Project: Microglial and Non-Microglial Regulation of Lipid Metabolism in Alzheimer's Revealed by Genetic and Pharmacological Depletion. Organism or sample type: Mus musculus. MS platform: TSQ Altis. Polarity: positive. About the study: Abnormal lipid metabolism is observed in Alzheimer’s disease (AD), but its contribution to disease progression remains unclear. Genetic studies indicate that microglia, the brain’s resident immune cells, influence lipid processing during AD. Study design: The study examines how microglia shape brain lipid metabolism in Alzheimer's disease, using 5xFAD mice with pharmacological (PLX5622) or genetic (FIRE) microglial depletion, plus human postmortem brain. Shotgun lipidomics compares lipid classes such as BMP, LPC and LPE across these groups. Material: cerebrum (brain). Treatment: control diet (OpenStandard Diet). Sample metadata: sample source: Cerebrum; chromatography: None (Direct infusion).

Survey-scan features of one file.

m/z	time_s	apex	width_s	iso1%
853.1	4	3.7e5	4	-
671.2	6	3.6e5	15	58
626.8	6	3.5e5	15	-
677.2	7	5.3e5	35	-
897.0	7	3.8e5	21	-
972.6	7	3.4e5	35	-
612.5	7	3.3e5	53	-
975.3	7	3.0e5	37	-
749.3	8	1.0e6	302	-
597.1	8	4.6e5	13	-
876.0	8	3.4e5	12	-
578.8	8	3.3e5	8	-
678.5	9	3.9e5	22	-
938.5	10	3.0e5	8	90
996.7	10	2.9e5	21	-
623.0	10	2.9e5	6	-
685.2	11	3.8e5	12	-
890.9	11	3.0e5	18	-
905.4	11	3.0e5	9	-
687.6	12	5.0e5	16	-
625.5	12	4.2e5	44	-
728.2	12	3.3e5	29	-
635.0	12	3.2e5	12	-
535.9	12	3.2e5	7	-
958.1	12	3.1e5	42	-
579.8	12	3.1e5	13	-
897.5	13	4.7e5	7	-
569.7	13	4.3e5	6	-
862.0	13	3.7e5	16	-
716.2	13	3.2e5	41	-
689.3	14	3.9e5	297	-
582.8	15	3.4e5	10	-
542.9	15	3.0e5	13	-
898.2	16	3.3e5	7	-
750.4	17	9.4e5	294	-
872.6	17	4.1e5	293	-
534.3	17	3.2e5	48	-
595.0	18	4.6e5	9	-
630.7	18	3.2e5	10	-
676.6	19	3.9e5	6	-
867.8	19	3.2e5	28	-
646.5	20	3.8e5	27	-
640.8	20	3.4e5	16	-
874.5	20	3.4e5	326	-
602.9	20	3.3e5	8	-
559.1	20	3.1e5	10	-
988.6	20	3.0e5	19	-
588.4	21	3.5e5	45	-
609.2	21	3.5e5	21	-
882.4	21	3.2e5	28	-
643.4	21	3.1e5	33	-
595.7	22	5.2e5	15	-
827.4	22	4.6e5	12	-
591.0	22	3.3e5	20	-
665.7	22	3.0e5	19	-
707.5	23	5.4e5	297	-
633.1	23	3.9e5	10	-
721.1	23	3.6e5	9	-
859.0	23	3.4e5	7	-
593.6	23	3.2e5	9	-
706.7	23	3.2e5	10	-
621.8	23	3.0e5	7	-
880.7	24	3.5e5	21	-
941.7	24	3.1e5	28	-
598.8	25	5.4e5	14	-
569.1	25	4.0e5	9	-
703.3	25	3.5e5	292	-
636.5	25	3.0e5	292	-
609.4	26	3.3e5	282	-
883.1	26	3.2e5	11	-
649.6	26	3.1e5	25	-
921.4	26	3.0e5	39	-
938.8	26	3.0e5	19	-
687.2	27	4.7e5	17	71
889.4	27	3.4e5	284	-
660.5	27	3.0e5	41	-
663.0	27	3.0e5	18	-
778.3	28	1.0e6	12	-
730.3	28	6.9e5	23	-
631.2	28	4.5e5	6	-
717.9	28	3.8e5	7	-
601.0	28	3.8e5	8	-
677.9	28	3.7e5	17	-
618.9	28	3.5e5	22	-
648.4	28	3.1e5	12	-
985.4	28	3.0e5	29	72
676.3	29	4.9e5	301	-
943.1	29	3.2e5	25	-
971.6	30	3.6e5	15	-
887.6	30	3.5e5	24	-
918.8	30	3.2e5	19	-
513.1	30	3.0e5	20	-
946.4	31	3.5e5	36	-
866.8	31	3.2e5	16	-
613.7	31	3.1e5	6	-
907.0	31	3.0e5	12	-
721.5	32	4.6e5	298	-
631.9	32	3.3e5	22	-
904.6	32	3.3e5	297	-
951.1	32	3.1e5	25	-
